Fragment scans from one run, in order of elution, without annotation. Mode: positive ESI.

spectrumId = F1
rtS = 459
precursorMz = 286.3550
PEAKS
(284.331, 1000)
(284.297, 777)
(275.281, 380)
(268.956, 463)
(267.155, 583)
(252.201, 417)
(248.100, 389)
(179.958, 361)
(166.097, 463)
(92.055, 407)
//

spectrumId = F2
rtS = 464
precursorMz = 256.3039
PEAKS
(254.301, 761)
(237.189, 968)
(218.158, 809)
(186.925, 714)
(183.197, 936)
(181.129, 746)
(179.963, 777)
(179.163, 761)
(170.927, 841)
(147.829, 1000)
(145.097, 841)
(118.919, 952)
(85.096, 714)
(77.065, 746)
//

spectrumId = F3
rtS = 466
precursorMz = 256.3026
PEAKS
(231.053, 450)
(227.137, 571)
(223.097, 527)
(215.982, 648)
(214.899, 450)
(209.153, 506)
(197.975, 472)
(197.133, 1000)
(197.111, 549)
(190.001, 461)
(159.093, 736)
(147.111, 549)
(127.069, 494)
(121.102, 494)
//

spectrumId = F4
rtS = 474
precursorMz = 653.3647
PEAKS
(651.396, 344)
(566.205, 209)
(565.209, 205)
(554.238, 321)
(553.238, 503)
(552.234, 1000)
(525.243, 242)
(523.268, 225)
(521.219, 195)
(494.211, 222)
(493.224, 321)
(492.218, 202)
(429.826, 195)
(253.219, 195)
//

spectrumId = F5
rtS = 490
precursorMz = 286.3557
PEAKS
(284.341, 495)
(284.294, 1000)
(268.273, 371)
(248.199, 460)
(243.137, 354)
(238.938, 407)
(220.938, 336)
(205.153, 389)
(186.174, 345)
(160.111, 371)
(138.053, 522)
(127.143, 363)
(116.072, 460)
(97.098, 371)
//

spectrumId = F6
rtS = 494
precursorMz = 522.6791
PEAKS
(520.435, 642)
(518.204, 657)
(506.501, 672)
(505.293, 687)
(482.377, 746)
(441.336, 672)
(427.197, 642)
(367.226, 642)
(347.667, 597)
(308.897, 732)
(270.314, 836)
(201.007, 1000)
(133.085, 702)
(125.020, 866)
//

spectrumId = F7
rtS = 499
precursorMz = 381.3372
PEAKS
(379.219, 656)
(379.193, 567)
(337.775, 597)
(311.023, 895)
(303.225, 597)
(291.180, 627)
(270.939, 851)
(269.114, 597)
(268.253, 582)
(177.082, 702)
(147.084, 1000)
(137.068, 806)
(121.106, 806)
(109.104, 776)
//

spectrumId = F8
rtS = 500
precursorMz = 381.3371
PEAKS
(379.257, 1000)
(368.386, 754)
(357.287, 671)
(347.177, 575)
(337.285, 589)
(331.202, 616)
(304.259, 575)
(295.205, 589)
(281.275, 616)
(251.098, 671)
(234.952, 562)
(197.115, 699)
(131.926, 644)
(105.064, 685)
//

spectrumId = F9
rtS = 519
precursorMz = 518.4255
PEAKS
(516.440, 698)
(515.356, 841)
(501.479, 635)
(452.296, 683)
(448.925, 873)
(430.915, 746)
(413.144, 698)
(404.413, 793)
(388.810, 809)
(324.754, 809)
(201.004, 714)
(183.021, 1000)
(143.078, 635)
(56.929, 714)
//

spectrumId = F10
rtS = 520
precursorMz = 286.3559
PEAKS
(284.326, 1000)
(284.295, 779)
(268.302, 375)
(267.211, 385)
(243.258, 510)
(243.227, 365)
(220.937, 442)
(218.916, 413)
(217.884, 500)
(212.228, 500)
(189.093, 452)
(144.094, 375)
(135.926, 423)
(116.110, 433)
//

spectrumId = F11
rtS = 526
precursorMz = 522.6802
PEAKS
(519.331, 636)
(518.833, 583)
(503.165, 615)
(491.206, 552)
(477.259, 490)
(477.228, 552)
(392.279, 531)
(330.271, 573)
(320.860, 490)
(283.171, 511)
(270.274, 469)
(214.070, 1000)
(172.975, 500)
(135.051, 615)
//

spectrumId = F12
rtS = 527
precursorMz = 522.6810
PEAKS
(520.583, 527)
(520.194, 464)
(519.268, 382)
(399.839, 400)
(384.736, 446)
(325.910, 446)
(320.130, 646)
(317.919, 400)
(274.033, 391)
(270.316, 1000)
(267.172, 391)
(263.897, 400)
(226.956, 409)
(216.017, 418)
//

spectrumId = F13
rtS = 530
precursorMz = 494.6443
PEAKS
(492.553, 710)
(492.260, 645)
(491.775, 758)
(457.222, 742)
(407.255, 1000)
(397.292, 903)
(379.329, 645)
(356.908, 790)
(288.914, 726)
(239.141, 742)
(226.958, 677)
(210.980, 726)
(141.069, 645)
(123.076, 645)
//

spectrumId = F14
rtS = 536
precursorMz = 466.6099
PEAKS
(464.316, 873)
(464.216, 728)
(445.235, 746)
(442.149, 764)
(427.925, 764)
(422.856, 728)
(417.675, 728)
(362.918, 728)
(349.845, 764)
(346.414, 1000)
(333.175, 746)
(322.706, 836)
(222.057, 909)
(134.097, 836)
//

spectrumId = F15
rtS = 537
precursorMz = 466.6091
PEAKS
(464.846, 871)
(464.799, 758)
(464.366, 758)
(463.785, 1000)
(429.264, 725)
(404.293, 984)
(392.193, 725)
(389.674, 742)
(341.306, 661)
(338.276, 774)
(332.950, 693)
(328.123, 677)
(288.917, 822)
(246.113, 710)
//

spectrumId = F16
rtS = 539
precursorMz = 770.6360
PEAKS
(768.582, 534)
(754.492, 484)
(753.486, 428)
(735.476, 398)
(691.491, 441)
(682.510, 398)
(681.496, 1000)
(680.500, 360)
(581.454, 360)
(562.474, 398)
(430.913, 540)
(397.257, 360)
(362.926, 466)
(171.039, 484)
//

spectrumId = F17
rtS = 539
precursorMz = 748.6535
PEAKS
(731.527, 300)
(730.520, 816)
(712.507, 343)
(441.261, 304)
(346.256, 358)
(338.260, 304)
(328.244, 348)
(310.233, 628)
(294.215, 396)
(293.211, 1000)
(292.222, 338)
(251.201, 343)
(226.955, 304)
(149.051, 865)
//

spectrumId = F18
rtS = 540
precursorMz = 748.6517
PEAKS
(731.527, 331)
(730.522, 569)
(441.259, 238)
(346.258, 275)
(329.248, 197)
(328.246, 359)
(310.239, 543)
(294.212, 203)
(293.212, 1000)
(275.203, 281)
(274.217, 331)
(272.260, 164)
(265.216, 247)
(149.055, 504)
//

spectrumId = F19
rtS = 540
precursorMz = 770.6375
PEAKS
(754.493, 295)
(753.488, 483)
(737.480, 264)
(736.481, 255)
(735.473, 523)
(691.482, 328)
(681.502, 1000)
(679.485, 436)
(640.477, 453)
(623.468, 363)
(622.462, 533)
(580.451, 446)
(562.441, 243)
(171.040, 219)
//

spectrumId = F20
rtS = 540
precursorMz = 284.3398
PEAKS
(265.288, 720)
(265.250, 840)
(258.999, 780)
(247.239, 580)
(177.167, 1000)
(173.172, 920)
(171.140, 780)
(161.122, 720)
(139.112, 840)
(135.051, 900)
(116.104, 720)
(103.096, 740)
(74.905, 700)
//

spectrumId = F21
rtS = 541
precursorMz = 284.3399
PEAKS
(253.193, 796)
(246.725, 907)
(242.157, 1000)
(235.178, 888)
(229.853, 796)
(214.006, 851)
(213.171, 926)
(181.155, 1000)
(180.002, 814)
(163.139, 722)
(153.128, 740)
(147.833, 870)
(133.099, 814)
(124.122, 740)
//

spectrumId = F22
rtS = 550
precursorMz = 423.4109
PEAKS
(399.248, 614)
(358.666, 626)
(357.277, 554)
(340.759, 626)
(333.266, 602)
(288.918, 795)
(242.294, 578)
(220.935, 590)
(186.000, 662)
(184.076, 795)
(147.945, 626)
(144.932, 542)
(142.941, 1000)
(137.134, 542)
//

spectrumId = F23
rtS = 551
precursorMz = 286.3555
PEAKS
(284.332, 826)
(284.300, 1000)
(284.194, 424)
(269.314, 511)
(262.183, 489)
(257.250, 456)
(252.156, 522)
(245.087, 380)
(220.933, 489)
(201.081, 391)
(171.138, 456)
(157.106, 402)
(151.113, 391)
(91.061, 587)
//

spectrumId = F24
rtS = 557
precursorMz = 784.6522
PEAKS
(781.514, 217)
(768.517, 249)
(767.501, 631)
(765.556, 217)
(750.499, 281)
(695.518, 1000)
(694.500, 263)
(646.705, 249)
(637.487, 281)
(594.467, 428)
(561.380, 230)
(368.247, 286)
(226.950, 217)
(163.119, 235)
//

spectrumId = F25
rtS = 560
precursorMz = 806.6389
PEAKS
(804.531, 267)
(803.997, 267)
(734.505, 877)
(733.497, 1000)
(708.568, 257)
(692.841, 267)
(636.865, 251)
(604.776, 289)
(330.244, 305)
(314.237, 342)
(226.953, 358)
(203.118, 273)
(184.075, 540)
(162.015, 401)
//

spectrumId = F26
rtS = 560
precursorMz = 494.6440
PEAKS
(492.556, 577)
(455.226, 413)
(450.179, 500)
(437.231, 462)
(401.255, 442)
(364.669, 452)
(358.908, 423)
(288.921, 1000)
(271.320, 548)
(255.123, 442)
(242.287, 856)
(226.951, 702)
(175.131, 462)
(170.028, 481)
//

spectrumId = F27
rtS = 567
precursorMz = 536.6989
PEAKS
(534.589, 438)
(534.375, 346)
(534.334, 373)
(533.838, 530)
(521.504, 335)
(520.510, 752)
(502.511, 486)
(453.788, 454)
(450.191, 346)
(398.884, 330)
(353.274, 627)
(278.281, 405)
(226.951, 1000)
(207.026, 427)
//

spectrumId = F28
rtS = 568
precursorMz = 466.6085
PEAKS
(464.391, 892)
(450.052, 738)
(424.364, 692)
(354.188, 661)
(339.830, 953)
(331.909, 800)
(330.909, 646)
(262.928, 661)
(253.824, 630)
(237.216, 723)
(214.248, 646)
(199.793, 723)
(166.089, 846)
(165.095, 1000)
//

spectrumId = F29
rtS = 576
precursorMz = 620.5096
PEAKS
(618.930, 788)
(618.501, 526)
(618.431, 1000)
(617.519, 559)
(604.530, 517)
(585.343, 483)
(574.321, 424)
(522.596, 424)
(487.278, 407)
(362.924, 619)
(311.269, 381)
(307.266, 373)
(232.904, 458)
(151.105, 432)
//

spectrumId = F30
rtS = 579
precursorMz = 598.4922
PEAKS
(596.414, 790)
(596.400, 1000)
(595.838, 254)
(595.379, 536)
(588.279, 287)
(577.503, 282)
(531.802, 271)
(430.917, 282)
(362.932, 298)
(348.848, 265)
(254.142, 298)
(226.949, 508)
(224.162, 254)
(158.961, 298)
//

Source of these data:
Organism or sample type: Cyanobacteria
MS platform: maXis
Preparation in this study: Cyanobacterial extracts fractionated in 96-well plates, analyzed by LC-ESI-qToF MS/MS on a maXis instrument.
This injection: method: LC-ESI-qToF MS/MS, maXis
Data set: Cyanobacteria
